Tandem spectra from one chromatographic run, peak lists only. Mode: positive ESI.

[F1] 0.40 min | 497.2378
  136.940 / 1
  218.942 / 2
  300.946 / 1
  316.921 / 2
  317.114 / 2
  409.186 / 2
  453.210 / 28
  480.929 / 1
  481.110 / 1
  481.202 / 1
  481.261 / 15
  495.660 / 1
  497.235 / 100

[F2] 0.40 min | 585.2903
  497.234 / 23
  541.262 / 100
  585.286 / 86

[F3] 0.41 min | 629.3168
  351.101 / 5
  497.236 / 10
  541.261 / 56
  585.175 / 6
  585.286 / 100
  629.311 / 58

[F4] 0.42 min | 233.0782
  120.098 / 4
  123.080 / 3
  124.051 / 14
  132.068 / 3
  135.003 / 4
  135.049 / 4
  138.066 / 10
  142.060 / 5
  150.976 / 35
  151.078 / 2
  153.077 / 2
  158.010 / 4
  163.072 / 4
  166.085 / 5
  181.025 / 11
  181.072 / 100
  181.116 / 7
  183.102 / 5
  187.102 / 4
  215.158 / 2
  216.131 / 3
  233.078 / 96

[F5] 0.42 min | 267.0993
  119.083 / 3
  121.101 / 3
  123.081 / 6
  138.066 / 4
  139.075 / 3
  142.062 / 4
  150.975 / 30
  153.053 / 3
  163.078 / 3
  166.079 / 6
  181.072 / 67
  181.122 / 6
  181.176 / 5
  189.089 / 4
  198.148 / 3
  207.104 / 4
  209.076 / 5
  233.080 / 100
  233.115 / 9
  233.130 / 4
  249.182 / 9
  267.099 / 78

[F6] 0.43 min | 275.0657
  117.064 / 4
  131.086 / 3
  132.059 / 5
  132.087 / 7
  150.977 / 10
  151.022 / 4
  154.118 / 4
  160.085 / 10
  181.073 / 32
  233.077 / 57
  233.110 / 7
  233.169 / 3
  249.186 / 8
  250.113 / 6
  257.175 / 4
  258.067 / 9
  267.021 / 4
  267.057 / 8
  267.107 / 100
  267.158 / 43
  267.190 / 6
  275.068 / 82

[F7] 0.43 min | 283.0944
  114.959 / 4
  132.086 / 5
  135.081 / 5
  160.084 / 10
  181.076 / 25
  185.097 / 5
  193.084 / 6
  209.056 / 5
  223.098 / 5
  233.080 / 34
  258.068 / 5
  258.182 / 4
  265.184 / 5
  267.059 / 6
  267.074 / 7
  267.107 / 55
  267.157 / 28
  274.929 / 4
  275.065 / 100
  275.124 / 30
  275.159 / 10
  283.096 / 77

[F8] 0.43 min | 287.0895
  59.063 / 11
  136.941 / 14
  181.084 / 18
  210.121 / 14
  233.082 / 29
  241.097 / 10
  258.059 / 8
  267.066 / 10
  267.100 / 46
  267.120 / 16
  267.156 / 27
  270.179 / 9
  274.930 / 9
  275.064 / 57
  275.093 / 15
  275.127 / 15
  283.034 / 8
  283.099 / 100
  283.130 / 43
  283.151 / 33
  283.185 / 16
  287.091 / 73

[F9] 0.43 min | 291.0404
  181.078 / 9
  203.139 / 7
  204.985 / 7
  209.059 / 7
  209.114 / 13
  210.119 / 21
  233.073 / 13
  252.128 / 7
  258.062 / 8
  267.101 / 26
  267.158 / 12
  275.066 / 38
  275.094 / 13
  275.124 / 16
  283.102 / 59
  283.133 / 43
  287.078 / 31
  287.115 / 100
  287.149 / 18
  287.179 / 11
  287.202 / 14
  291.043 / 59

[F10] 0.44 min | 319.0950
  138.935 / 2
  138.996 / 2
  157.050 / 4
  203.091 / 1
  206.098 / 1
  233.034 / 5
  234.093 / 4
  235.095 / 2
  237.097 / 1
  276.103 / 10
  277.107 / 5
  283.093 / 1
  287.125 / 1
  291.036 / 2
  291.158 / 1
  294.115 / 18
  294.171 / 3
  295.014 / 15
  295.118 / 14
  295.149 / 8
  295.187 / 2
  319.095 / 100

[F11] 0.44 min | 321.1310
  233.040 / 6
  276.102 / 6
  277.104 / 2
  277.127 / 3
  283.100 / 2
  291.041 / 2
  291.115 / 2
  294.114 / 13
  295.016 / 9
  295.111 / 7
  295.152 / 5
  319.095 / 100
  319.189 / 3
  321.132 / 42

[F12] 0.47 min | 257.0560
  115.055 / 14
  131.047 / 20
  131.082 / 41
  135.041 / 16
  141.067 / 19
  144.057 / 19
  149.024 / 14
  153.051 / 15
  159.081 / 58
  163.072 / 25
  164.079 / 49
  170.070 / 15
  173.127 / 17
  185.096 / 56
  209.115 / 100
  214.107 / 15
  231.095 / 28
  240.131 / 25
  251.101 / 34
  251.122 / 68
  251.161 / 49
  251.181 / 24

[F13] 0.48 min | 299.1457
  129.055 / 19
  130.939 / 21
  135.080 / 100
  136.084 / 20
  144.058 / 10
  147.063 / 22
  149.022 / 47
  150.026 / 63
  151.028 / 84
  159.080 / 23
  165.074 / 13
  187.004 / 12
  207.094 / 11
  209.114 / 15
  211.121 / 13
  239.133 / 12
  257.056 / 55
  257.126 / 18
  257.176 / 16
  281.138 / 92
  281.176 / 15
  281.202 / 13

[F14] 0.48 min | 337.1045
  59.062 / 39
  150.026 / 3
  165.083 / 2
  211.091 / 2
  221.104 / 3
  225.102 / 3
  257.061 / 7
  257.185 / 3
  268.202 / 4
  274.083 / 3
  274.171 / 3
  279.085 / 2
  281.139 / 12
  282.137 / 3
  299.116 / 19
  299.142 / 10
  299.197 / 3
  303.119 / 100
  303.202 / 3
  337.108 / 10

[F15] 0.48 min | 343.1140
  59.062 / 7
  163.075 / 7
  239.129 / 6
  243.071 / 5
  257.060 / 6
  257.087 / 3
  261.108 / 8
  279.106 / 4
  281.135 / 13
  282.137 / 6
  299.111 / 15
  299.138 / 19
  302.151 / 14
  303.119 / 100
  303.173 / 5
  303.235 / 6
  337.026 / 4
  337.131 / 32
  337.179 / 5
  337.215 / 35
  337.251 / 4
  343.114 / 16

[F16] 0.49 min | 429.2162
  121.064 / 4
  147.065 / 3
  267.124 / 10
  281.102 / 1
  327.152 / 2
  369.172 / 2
  387.181 / 70
  404.205 / 13
  429.217 / 100

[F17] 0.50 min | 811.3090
  387.181 / 3
  425.135 / 100
  429.217 / 12
  445.234 / 71
  811.306 / 11

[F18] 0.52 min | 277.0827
  131.085 / 6
  149.133 / 11
  157.049 / 38
  163.076 / 100
  165.052 / 7
  179.072 / 8
  183.117 / 8
  193.087 / 7
  194.096 / 24
  203.092 / 7
  207.181 / 6
  225.149 / 12
  225.181 / 6
  237.103 / 18
  237.150 / 15
  239.130 / 32
  239.158 / 14
  243.072 / 9
  243.115 / 8
  243.150 / 9
  243.193 / 17
  277.082 / 38

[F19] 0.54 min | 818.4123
  119.086 / 9
  135.081 / 2
  267.123 / 2
  281.138 / 6
  387.181 / 31
  404.207 / 24
  409.164 / 7
  415.211 / 100
  432.239 / 69
  622.374 / 2
  818.412 / 32

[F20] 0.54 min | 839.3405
  281.138 / 2
  387.181 / 9
  404.207 / 4
  415.212 / 35
  425.136 / 30
  432.239 / 13
  453.168 / 100
  818.410 / 9
  839.344 / 19

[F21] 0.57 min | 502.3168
  88.112 / 42
  453.169 / 4
  473.265 / 62
  502.315 / 100

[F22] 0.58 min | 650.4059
  119.086 / 4
  219.174 / 40
  299.138 / 100
  415.211 / 12
  473.265 / 4
  502.317 / 30
  514.319 / 7
  516.330 / 30
  585.267 / 34
  650.404 / 61

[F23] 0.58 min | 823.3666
  219.173 / 17
  299.139 / 16
  409.162 / 24
  415.212 / 5
  437.193 / 100
  502.317 / 5
  516.334 / 6
  585.269 / 8
  650.405 / 26
  823.365 / 29

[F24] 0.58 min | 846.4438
  119.085 / 15
  135.080 / 6
  281.138 / 17
  295.118 / 5
  397.202 / 6
  413.895 / 3
  415.211 / 100
  432.238 / 60
  437.195 / 5
  823.371 / 3
  846.443 / 42

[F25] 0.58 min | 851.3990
  281.139 / 2
  415.212 / 14
  435.808 / 3
  437.193 / 100
  851.399 / 72

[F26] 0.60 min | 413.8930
  115.054 / 7
  135.046 / 7
  143.049 / 13
  151.098 / 2
  159.043 / 5
  171.045 / 14
  173.059 / 5
  201.055 / 83
  247.074 / 2
  286.144 / 100

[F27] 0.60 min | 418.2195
  119.085 / 36
  120.088 / 35
  121.094 / 10
  135.080 / 3
  143.048 / 3
  159.041 / 4
  171.044 / 6
  173.062 / 2
  201.055 / 45
  286.142 / 100
  383.288 / 2
  418.222 / 14

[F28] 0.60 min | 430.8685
  119.084 / 10
  120.088 / 9
  121.094 / 3
  133.064 / 79
  135.081 / 7
  136.084 / 3
  143.052 / 3
  151.073 / 3
  171.043 / 5
  173.061 / 3
  201.054 / 43
  279.121 / 7
  286.145 / 100
  297.134 / 24
  401.203 / 11
  414.199 / 5
  418.224 / 39
  418.282 / 9
  418.327 / 2

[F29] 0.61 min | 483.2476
  69.046 / 10
  119.086 / 11
  135.080 / 7
  281.140 / 5
  282.145 / 2
  283.142 / 3
  284.146 / 2
  286.146 / 6
  297.131 / 3
  415.215 / 37
  417.219 / 3
  418.222 / 56
  435.248 / 7
  443.209 / 11
  460.267 / 100
  483.245 / 11

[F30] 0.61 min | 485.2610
  71.062 / 47
  119.086 / 2
  135.079 / 4
  281.131 / 5
  283.146 / 2
  284.159 / 3
  286.141 / 10
  295.117 / 3
  297.136 / 4
  415.212 / 44
  417.213 / 4
  418.222 / 76
  423.220 / 4
  430.315 / 3
  431.215 / 4
  431.260 / 3
  435.246 / 10
  443.210 / 15
  450.366 / 3
  460.273 / 100
  483.246 / 22
  485.264 / 39

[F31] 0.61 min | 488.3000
  74.098 / 70
  102.128 / 3
  119.087 / 6
  135.080 / 3
  281.136 / 3
  286.142 / 3
  415.213 / 32
  418.220 / 41
  435.262 / 5
  443.212 / 10
  450.360 / 2
  458.795 / 4
  460.264 / 65
  483.241 / 8
  483.266 / 4
  483.353 / 2
  485.158 / 6
  485.197 / 2
  485.263 / 36
  485.309 / 2
  485.353 / 4
  488.299 / 100

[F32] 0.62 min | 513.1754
  99.092 / 3
  251.058 / 2
  277.074 / 2
  415.215 / 7
  418.224 / 3
  453.167 / 6
  460.276 / 5
  471.171 / 7
  485.265 / 4
  488.300 / 13
  503.318 / 100
  511.285 / 6
  513.179 / 55

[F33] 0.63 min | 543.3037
  87.056 / 5
  129.102 / 75
  129.140 / 6
  185.011 / 3
  203.024 / 4
  251.057 / 4
  277.072 / 6
  295.095 / 5
  415.218 / 12
  453.157 / 9
  460.275 / 6
  471.169 / 17
  485.261 / 5
  488.302 / 16
  503.267 / 5
  503.317 / 93
  511.271 / 4
  513.182 / 99
  517.186 / 10
  517.284 / 23
  517.338 / 100
  517.391 / 3

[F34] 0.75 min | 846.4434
  119.085 / 11
  135.080 / 4
  281.138 / 11
  295.118 / 3
  397.201 / 3
  415.211 / 100
  432.238 / 51
  453.168 / 3
  846.444 / 35

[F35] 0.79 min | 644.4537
  175.014 / 5
  230.247 / 100
  275.071 / 3
  331.131 / 23
  387.194 / 31
  644.453 / 31

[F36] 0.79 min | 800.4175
  119.085 / 6
  230.247 / 100
  281.139 / 4
  313.119 / 5
  331.130 / 4
  369.182 / 24
  386.210 / 15
  387.194 / 8
  415.212 / 46
  432.241 / 15
  449.152 / 2
  644.453 / 43
  800.411 / 10

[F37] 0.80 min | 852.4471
  437.193 / 99
  438.197 / 100

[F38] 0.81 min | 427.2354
  59.063 / 20
  230.248 / 12
  242.248 / 34
  272.259 / 2
  281.139 / 7
  290.269 / 100
  427.237 / 21

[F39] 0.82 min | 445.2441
  59.063 / 62
  119.083 / 2
  133.103 / 12
  135.079 / 2
  147.073 / 2
  149.094 / 3
  207.093 / 2
  230.251 / 10
  242.248 / 25
  281.136 / 11
  290.271 / 89
  313.124 / 14
  369.183 / 13
  410.286 / 2
  411.332 / 3
  427.238 / 43
  427.282 / 2
  427.309 / 4
  429.231 / 37
  429.316 / 13
  445.247 / 100

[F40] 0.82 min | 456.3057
  59.063 / 17
  60.065 / 3
  88.113 / 29
  119.089 / 3
  230.248 / 6
  242.250 / 15
  290.272 / 52
  313.125 / 9
  369.187 / 7
  375.321 / 4
  385.313 / 5
  403.329 / 7
  421.332 / 10
  427.152 / 6
  427.241 / 26
  427.316 / 5
  429.237 / 27
  429.314 / 7
  429.342 / 5
  439.339 / 10
  445.245 / 100
  445.316 / 8

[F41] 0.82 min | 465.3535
  165.031 / 6
  242.249 / 11
  281.134 / 4
  290.269 / 44
  313.119 / 5
  354.189 / 13
  375.327 / 7
  385.315 / 9
  403.322 / 12
  421.329 / 23
  427.239 / 29
  429.229 / 21
  429.333 / 24
  439.343 / 19
  445.247 / 97
  445.303 / 11
  447.347 / 15
  448.211 / 100
  456.171 / 24
  456.278 / 86
  456.355 / 21
  465.352 / 20

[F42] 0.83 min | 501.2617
  59.063 / 20
  119.085 / 10
  290.273 / 14
  354.191 / 17
  411.331 / 10
  427.243 / 9
  429.215 / 6
  429.238 / 11
  429.331 / 15
  445.251 / 52
  447.348 / 15
  448.211 / 100
  448.347 / 10
  456.160 / 8
  456.197 / 6
  456.278 / 42
  456.356 / 6
  465.224 / 49
  465.307 / 9
  465.357 / 27
  466.358 / 10
  484.361 / 8

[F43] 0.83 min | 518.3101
  119.086 / 54
  132.138 / 5
  135.081 / 19
  147.063 / 4
  165.077 / 5
  184.073 / 31
  281.136 / 10
  290.268 / 5
  297.135 / 4
  415.213 / 84
  429.231 / 5
  445.248 / 15
  447.347 / 6
  448.209 / 40
  448.349 / 6
  456.159 / 5
  456.276 / 12
  465.226 / 16
  465.356 / 6
  484.367 / 10
  501.288 / 100
  501.378 / 25

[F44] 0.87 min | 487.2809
  59.063 / 19
  88.113 / 2
  407.183 / 100
  407.284 / 5
  487.281 / 97

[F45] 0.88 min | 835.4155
  407.185 / 3
  420.201 / 3
  421.216 / 100
  437.195 / 68
  439.234 / 3
  487.284 / 22
  487.338 / 17
  835.414 / 61

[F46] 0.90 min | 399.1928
  119.085 / 15
  163.075 / 31
  175.015 / 2
  199.073 / 2
  227.045 / 5
  235.149 / 3
  283.110 / 3
  287.069 / 8
  299.163 / 3
  343.133 / 59
  365.137 / 100
  399.197 / 30

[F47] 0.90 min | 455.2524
  59.062 / 41
  163.075 / 1
  175.014 / 1
  227.045 / 2
  235.150 / 1
  283.110 / 1
  287.066 / 5
  299.158 / 1
  343.132 / 24
  365.138 / 22
  399.195 / 18
  399.254 / 6
  399.302 / 1
  399.330 / 2
  420.321 / 1
  455.255 / 100

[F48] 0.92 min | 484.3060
  88.113 / 38
  101.059 / 3
  279.233 / 5
  387.323 / 4
  389.338 / 5
  395.333 / 3
  401.341 / 6
  403.360 / 19
  411.327 / 12
  413.340 / 16
  419.353 / 3
  429.337 / 22
  431.351 / 29
  447.347 / 28
  449.362 / 26
  455.168 / 4
  455.255 / 18
  457.252 / 32
  465.360 / 28
  467.374 / 31
  482.369 / 22
  484.307 / 100

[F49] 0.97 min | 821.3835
  407.183 / 100
  437.193 / 87
  479.240 / 6
  821.383 / 55

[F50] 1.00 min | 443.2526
  59.063 / 33
  275.155 / 2
  301.142 / 23
  389.342 / 8
  407.354 / 3
  419.182 / 100
  419.316 / 6
  426.314 / 3
  443.253 / 45

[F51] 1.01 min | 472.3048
  88.112 / 8
  133.065 / 4
  147.119 / 3
  153.092 / 3
  171.103 / 3
  301.142 / 19
  303.168 / 3
  389.347 / 24
  391.350 / 3
  401.342 / 5
  407.349 / 5
  419.183 / 85
  419.297 / 4
  419.349 / 5
  425.358 / 4
  426.320 / 9
  437.320 / 3
  437.352 / 3
  443.205 / 4
  443.253 / 100
  443.342 / 18
  455.365 / 4

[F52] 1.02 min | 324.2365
  59.053 / 2
  115.075 / 3
  149.023 / 8
  150.025 / 11
  151.027 / 13
  207.090 / 3
  256.263 / 6
  274.274 / 100
  281.168 / 2
  289.197 / 3
  299.253 / 2
  307.208 / 2

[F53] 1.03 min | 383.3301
  59.061 / 2
  133.063 / 5
  274.272 / 31
  301.143 / 16
  307.206 / 2
  335.124 / 100
  335.222 / 2
  366.290 / 3
  367.141 / 3
  367.248 / 10
  367.270 / 8
  383.333 / 43

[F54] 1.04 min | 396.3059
  101.060 / 14
  133.089 / 5
  149.023 / 60
  167.033 / 11
  217.143 / 5
  239.147 / 10
  274.276 / 25
  279.156 / 6
  301.140 / 19
  335.126 / 100
  361.272 / 4
  367.142 / 5
  367.243 / 6
  379.234 / 9
  379.297 / 6
  383.205 / 5
  383.227 / 6
  383.284 / 5
  383.330 / 65
  391.179 / 84
  391.250 / 6
  391.281 / 26

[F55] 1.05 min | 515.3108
  59.062 / 10
  184.072 / 25
  450.296 / 9
  468.310 / 100
  515.312 / 38

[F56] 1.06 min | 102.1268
  57.074 / 3
  58.070 / 4
  60.046 / 100
  60.083 / 28
  102.127 / 20

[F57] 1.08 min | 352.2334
  74.097 / 5
  149.023 / 100
  205.087 / 30
  256.265 / 9
  263.204 / 2
  299.230 / 2
  309.222 / 3
  313.143 / 74
  318.298 / 44
  352.236 / 5

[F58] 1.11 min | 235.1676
  57.071 / 13
  101.059 / 3
  123.038 / 4
  133.059 / 6
  134.099 / 5
  140.103 / 5
  149.022 / 100
  149.093 / 2
  150.971 / 3
  153.092 / 4
  177.049 / 4
  177.059 / 4
  179.105 / 10
  179.119 / 4
  205.091 / 5
  205.131 / 8
  223.109 / 3
  223.181 / 8
  235.171 / 70

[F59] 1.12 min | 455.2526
  59.063 / 100
  149.021 / 6
  193.173 / 2
  205.083 / 7
  207.181 / 4
  211.107 / 2
  235.245 / 3
  245.225 / 10
  253.251 / 3
  263.236 / 7
  267.202 / 3
  281.248 / 7
  299.257 / 66
  313.142 / 6
  313.162 / 3
  316.137 / 3
  316.191 / 7
  316.284 / 6
  321.198 / 3
  321.241 / 89
  419.348 / 2
  455.252 / 36

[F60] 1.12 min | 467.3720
  205.088 / 9
  281.257 / 14
  299.259 / 78
  301.139 / 9
  313.147 / 22
  316.197 / 9
  319.218 / 9
  321.238 / 100
  321.265 / 14
  405.166 / 24
  413.324 / 8
  431.356 / 18
  449.357 / 15
  449.381 / 8
  455.174 / 9
  455.257 / 93
  455.297 / 19
  455.353 / 12
  465.213 / 13
  465.233 / 50
  465.345 / 23
  467.376 / 16

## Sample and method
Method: QTOF positive mode
Run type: pooled QC
Title: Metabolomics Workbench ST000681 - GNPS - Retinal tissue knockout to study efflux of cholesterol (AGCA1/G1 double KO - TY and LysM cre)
